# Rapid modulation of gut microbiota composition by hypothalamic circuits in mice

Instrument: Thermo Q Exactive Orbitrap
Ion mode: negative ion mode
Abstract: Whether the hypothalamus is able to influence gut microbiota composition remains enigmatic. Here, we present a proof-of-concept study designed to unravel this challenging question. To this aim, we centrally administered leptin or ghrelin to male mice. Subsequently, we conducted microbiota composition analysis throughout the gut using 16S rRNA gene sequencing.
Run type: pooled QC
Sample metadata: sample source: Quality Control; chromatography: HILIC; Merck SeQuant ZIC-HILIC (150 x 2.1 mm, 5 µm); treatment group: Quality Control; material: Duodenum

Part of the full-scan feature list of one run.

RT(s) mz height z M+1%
612 140.9873 7.6e5 - -
612 487.2514 6.5e5 - -
612 403.2199 2.4e5 - -
612 208.9351 2.4e5 - -
612 400.2202 2.3e5 - -
612 395.1704 2.1e5 - -
612 439.1963 1.7e5 - -
612 472.2406 1.6e5 - -
612 157.9323 1.1e5 - -
612 431.2150 1.0e5 - -
612 435.1889 1.0e5 - -
612 175.9428 8.6e4 - -
612 325.0416 6.7e4 - -
612 134.0008 6.7e4 - -
612 235.9539 5.4e4 - -
612 183.0051 4.1e4 - -
615 244.1303 7.3e5 - -
615 158.8477 5.9e5 - -
615 405.1450 5.3e5 - -
615 187.8617 5.1e5 - -
615 254.0153 4.5e5 - -
615 221.9032 4.3e5 - -
615 164.9873 4.3e5 - -
615 114.0573 3.6e5 - -
615 189.8588 3.2e5 - -
615 184.9935 3.1e5 - -
615 345.1781 2.6e5 - -
615 166.8341 2.5e5 - -
615 186.9346 2.1e5 - -
615 280.1068 2.1e5 - -
615 258.8188 1.7e5 - -
615 320.1287 1.5e5 - -
615 381.1541 1.4e5 - -
615 203.9372 1.4e5 - -
615 170.9979 1.2e5 - -
615 116.0083 1.1e5 - -
615 356.1056 1.0e5 - -
615 416.2154 8.9e4 - -
615 442.2307 7.9e4 - -
615 131.0725 6.5e4 - -
615 137.0257 6.4e4 - -
615 150.0363 6.2e4 - -
615 80.9952 5.5e4 - -
615 212.9994 5.4e4 - -
615 185.9482 4.2e4 - -
615 127.0050 4.1e4 - -
615 138.0321 3.4e4 - -
618 195.0517 8.1e5 1 6
618 287.0519 7.6e5 - -
618 259.8159 7.1e5 - -
618 146.0293 6.2e5 - -
618 256.0285 5.9e5 - -
618 229.9374 5.6e5 - -
618 138.9719 5.4e5 - -
618 249.9422 2.9e5 - -
618 239.0775 2.2e5 - -
618 130.0522 1.8e5 - -
618 188.9427 1.4e5 - -
618 303.2329 1.4e5 - -
618 80.9656 1.0e5 - -
618 327.2333 8.6e4 - -
618 159.0310 6.9e4 - -
618 236.0052 6.6e4 - -
618 115.0413 6.4e4 - -
618 157.0377 6.1e4 - -
618 289.0677 5.1e4 - -
621 217.1198 7.1e5 - -
621 245.1143 5.5e5 - -
621 236.9714 5.4e5 - -
621 124.9563 4.4e5 - -
621 332.1252 4.3e5 - -
621 68.9958 4.0e5 - -
621 375.1886 4.0e5 - -
621 98.9499 3.5e5 - -
621 233.9303 3.1e5 - -
621 267.9524 2.8e5 - -
621 99.0096 2.3e5 - -
621 112.9890 2.2e5 - -
621 389.2041 2.0e5 - -
621 248.9219 2.0e5 - -
621 425.1809 1.6e5 - -
621 82.9545 1.6e5 - -
621 513.2673 1.6e5 - -
621 66.0097 1.6e5 - -
621 253.8269 1.5e5 - -
621 134.8959 1.5e5 - -
621 371.1939 1.3e5 - -
621 96.9610 1.3e5 - -
621 153.8697 1.2e5 - -
621 261.8130 1.1e5 - -
621 116.9300 1.1e5 - -
621 155.8668 9.4e4 - -
621 302.0731 8.9e4 - -
621 100.9345 8.3e4 - -
621 427.1783 8.0e4 - -
621 142.9451 7.3e4 - -
621 199.0200 6.3e4 - -
621 104.9550 6.2e4 - -
621 325.2386 5.8e4 - -
621 500.2354 4.5e4 - -
624 444.2096 7.4e5 - -
624 146.0470 4.7e5 - -
624 318.1671 4.6e5 1 17
624 354.1440 3.0e5 - -
624 73.0296 2.8e5 - -
624 199.0385 2.5e5 - -
624 190.0552 2.1e5 - -
624 116.0366 1.8e5 - -
624 256.8220 1.6e5 - -
624 411.1653 1.6e5 - -
624 279.2328 1.5e5 - -
624 164.0131 1.5e5 - -
624 103.0047 1.4e5 - -
624 223.9004 1.3e5 - -
624 219.8458 1.3e5 - -
624 389.2463 1.2e5 - -
624 125.0005 1.2e5 - -
624 221.8428 1.2e5 - -
624 373.1731 1.1e5 - -
624 72.9932 9.6e4 - -
624 136.0351 7.9e4 - -
624 173.0828 7.7e4 - -
624 207.8374 7.7e4 - -
624 188.0572 7.0e4 - -
624 107.9950 6.9e4 - -
624 147.0133 6.8e4 - -
624 417.1992 6.7e4 - -
624 63.9925 6.6e4 - -
624 129.0331 5.6e4 - -
624 281.2486 4.3e4 - -
628 120.0137 6.9e5 - -
628 151.0272 5.8e5 1 8
628 154.9997 5.3e5 - -
628 144.0313 4.6e5 - -
628 301.1516 4.1e5 - -
628 90.9809 3.8e5 - -
628 154.0157 3.6e5 - -
628 197.0674 3.5e5 - -
628 80.9735 3.1e5 - -
628 151.0623 2.9e5 - -
628 145.0630 2.8e5 - -
628 137.1057 2.3e5 - -
628 147.0309 2.2e5 - -
628 160.0626 2.2e5 - -
628 158.0833 2.0e5 - -
628 145.0518 1.9e5 - -
628 146.0834 1.8e5 - -
628 177.0413 1.8e5 - -
628 222.0270 1.7e5 - -
628 172.0989 1.7e5 - -
628 196.0752 1.6e5 - -
628 187.0985 1.5e5 - -
628 614.3167 1.5e5 - -
628 178.0519 1.5e5 - -
628 126.0321 1.3e5 - -
628 218.1038 1.2e5 - -
628 229.1559 1.2e5 - -
628 172.0261 1.1e5 - -
628 245.9473 1.1e5 - -
628 138.0208 1.1e5 - -
628 302.1357 1.1e5 - -
628 122.0868 9.8e4 - -
628 200.0936 9.5e4 - -
628 159.0673 9.2e4 - -
628 192.0674 9.1e4 - -
628 161.0103 9.0e4 - -
628 113.0006 8.7e4 - -
628 132.0136 7.6e4 - -
628 140.0365 7.3e4 - -
628 218.0313 7.1e4 - -
628 132.0314 7.1e4 - -
628 453.2857 7.0e4 - -
628 176.0396 6.7e4 - -
628 162.0241 5.7e4 - -
628 126.0210 5.7e4 - -
628 135.0463 5.3e4 - -
628 186.0781 4.9e4 - -
631 206.1039 8.1e5 - -
631 190.0189 7.3e5 - -
631 274.1405 4.4e5 - -
631 219.0150 4.2e5 - -
631 112.0417 4.0e5 - -
631 91.0278 3.6e5 - -
631 163.0412 1.4e5 - -
631 217.0656 1.2e5 - -
631 88.0045 1.1e5 - -
631 137.0368 9.8e4 - -
631 142.9829 8.8e4 - -
631 139.0049 5.6e4 - -
631 215.1402 4.2e4 - -
634 102.0205 8.7e4 - -
634 122.0260 8.2e4 - -
634 131.0474 6.0e4 - -
634 227.0776 5.4e4 - -
634 118.0061 4.9e4 - -
637 230.1148 2.6e5 - -
637 187.0731 5.9e4 - -
637 295.2278 5.7e4 - -
637 248.0777 3.7e4 - -
640 128.9550 7.2e5 - -
640 128.9670 5.9e5 - -
640 286.8533 5.2e5 - -
640 370.8150 3.5e5 - -
640 154.0587 3.1e5 - -
640 202.8927 2.7e5 - -
640 128.9538 2.6e5 - -
640 288.8509 2.5e5 - -
640 128.9524 1.8e5 - -
640 145.9510 1.5e5 - -
640 204.8900 1.3e5 - -
640 280.9081 1.2e5 - -
640 128.9499 1.1e5 - -
640 538.7364 1.1e5 - -
640 454.7762 1.0e5 - -
640 374.0265 9.1e4 - -
640 142.9763 8.8e4 - -
640 150.0407 8.7e4 - -
640 120.0711 8.7e4 - -
643 632.7291 9.1e5 - -
643 634.7274 5.3e5 - -
643 716.6910 4.3e5 - -
643 718.6893 3.1e5 - -
643 172.9866 2.8e5 - -
643 203.1043 2.7e5 - -
643 384.8395 2.5e5 - -
643 800.6530 2.2e5 - -
643 300.8780 2.0e5 - -
643 468.8012 1.9e5 - -
643 552.7618 1.7e5 - -
643 802.6504 1.2e5 - -
643 290.0646 1.1e5 - -
643 91.0218 7.5e4 - -
643 364.8702 7.3e4 - -
643 266.9497 6.3e4 - -
647 134.0484 3.3e5 - -
647 128.9691 2.5e5 - -
647 129.0011 2.2e5 - -
647 201.1252 2.2e5 - -
647 185.0939 1.5e5 - -
647 132.9630 1.2e5 - -
647 84.9697 1.0e5 - -
647 216.9174 8.6e4 - -
647 214.0492 7.6e4 - -
647 162.0500 5.9e4 - -
650 423.2751 5.4e4 - -
653 90.9814 3.7e5 - -
653 224.0780 3.5e5 - -
653 208.0832 2.9e5 - -
653 245.1144 8.7e4 - -
656 163.0259 6.3e5 - -
656 178.0730 1.3e5 - -
656 401.2913 9.0e4 - -
656 205.0359 9.0e4 - -
656 206.0675 6.4e4 - -
659 91.0276 4.2e5 - -
659 191.9955 4.0e5 - -
659 231.0990 1.1e5 - -
663 68.9958 4.2e5 - -
663 174.0999 8.9e4 - -
663 92.0351 5.7e4 - -
663 780.2620 4.6e4 - -
666 238.9787 5.0e5 - -
666 232.9316 4.0e5 1 17
666 98.9498 2.4e5 - -
666 203.9374 1.7e5 - -
666 446.2252 1.6e5 - -
666 130.9313 1.4e5 - -
666 421.1752 1.2e5 - -
666 182.9977 1.1e5 - -
666 233.9303 8.3e4 - -
666 164.0294 5.3e4 - -
669 345.1781 9.1e5 1 15
669 105.0205 9.0e5 - -
669 72.0092 9.0e5 - -
669 126.9372 8.6e5 - -
669 190.0188 7.7e5 - -
669 173.0100 6.7e5 - -
669 140.9873 5.8e5 - -
669 128.9343 5.6e5 - -
669 320.0923 5.1e5 - -
669 375.1886 5.0e5 - -
669 500.2468 5.0e5 - -
669 154.9997 4.9e5 - -
669 112.0417 4.4e5 - -
669 175.0257 3.9e5 - -
669 259.0910 3.6e5 - -
669 119.0493 3.4e5 - -
669 122.0593 3.3e5 - -
669 433.1937 3.3e5 - -
669 187.9426 3.0e5 - -
669 165.0415 2.9e5 - -
669 514.2838 2.8e5 - -
669 686.1437 2.8e5 - -
669 332.1464 2.4e5 - -
669 164.0575 2.2e5 - -
669 149.0466 2.1e5 - -
669 77.0288 2.0e5 - -
669 171.0785 1.7e5 - -
669 315.1674 1.6e5 - -
669 229.9374 1.5e5 - -
669 172.9587 1.5e5 - -
669 301.1514 1.3e5 - -
669 372.1891 1.3e5 - -
669 286.1406 1.3e5 - -
669 254.9814 1.2e5 - -
669 152.9969 1.2e5 - -
669 83.0256 1.1e5 - -
669 99.0096 8.6e4 - -
669 72.9933 8.4e4 - -
669 159.0674 6.0e4 - -
669 144.9929 5.8e4 - -
669 210.0706 5.4e4 - -
669 117.0571 4.7e4 - -
669 126.0209 4.5e4 - -
669 210.0778 3.3e4 - -
672 237.0884 7.5e5 - -
672 68.9958 3.5e5 - -
672 133.0197 2.3e5 - -
672 416.2153 1.9e5 - -
672 215.1404 1.8e5 - -
672 133.0088 1.6e5 - -
672 120.0138 7.2e4 - -
672 103.0048 6.7e4 - -
672 84.0097 6.0e4 - -
675 124.0416 1.4e5 - -
675 163.0413 5.7e4 - -
678 242.0549 8.1e5 - -
678 346.1620 2.2e5 - -
678 144.0677 1.1e5 - -
678 90.9866 8.9e4 - -
678 124.9562 5.8e4 - -
682 173.0940 3.6e5 - -
682 230.1150 1.5e5 - -
682 460.2046 1.1e5 - -
685 187.1096 5.9e5 - -
685 128.9343 4.1e5 - -
685 245.9842 3.9e5 - -
685 132.8691 2.9e5 - -
685 86.0001 2.8e5 - -
685 361.1731 2.4e5 - -
685 273.0200 1.8e5 - -
685 190.9293 1.6e5 - -
685 182.9978 1.5e5 - -
685 134.8663 1.3e5 - -
685 66.0097 8.2e4 - -
685 144.0466 6.4e4 - -
685 102.0206 5.5e4 - -
688 176.0008 8.8e5 - -
688 90.9993 3.8e5 - -
688 171.0786 2.0e5 - -
688 327.2333 6.6e4 - -
691 152.0608 6.4e5 - -
691 178.9737 5.7e5 - -
691 104.9551 3.4e5 - -
691 246.9602 2.3e5 - -
691 90.9976 1.4e5 - -
691 266.0370 6.3e4 - -
691 181.0383 6.2e4 - -
691 295.2278 5.8e4 - -
694 792.8623 8.9e5 - -
694 102.9578 7.8e5 - -
694 157.0129 4.0e5 - -
694 186.0391 3.6e5 - -
694 466.9381 2.3e5 - -
694 398.9510 1.9e5 - -
694 62.2413 1.6e5 - -
694 156.0290 1.6e5 - -
694 534.9248 1.6e5 - -
694 170.9453 1.5e5 - -
694 91.9905 1.5e5 - -
694 84.9912 1.4e5 - -
694 79.2388 1.1e5 - -
694 240.9288 1.0e5 - -
697 135.0323 6.0e5 - -
697 414.0431 5.9e5 - -
697 112.9812 5.4e5 - -
697 622.8928 4.4e5 - -
697 690.8813 4.1e5 - -
697 860.8504 3.8e5 - -
697 482.0302 3.8e5 - -
697 248.9740 3.5e5 - -
697 112.9934 2.6e5 - -
697 127.0026 2.5e5 - -
697 826.8550 1.7e5 - -
697 375.2755 9.5e4 - -
697 400.2789 8.9e4 - -
697 67.9874 5.0e4 - -
701 113.0181 2.4e5 - -
701 113.0009 1.3e5 - -
701 550.0167 1.1e5 - -
704 455.1012 7.2e5 - -
704 91.0279 3.7e5 - -
704 523.0888 3.2e5 - -
704 341.1093 1.9e5 - -
704 94.0121 6.8e4 - -
704 197.9639 6.1e4 - -
704 172.9420 5.6e4 - -
707 228.0815 2.4e5 - -
707 92.0107 9.3e4 - -
707 250.9758 7.2e4 - -
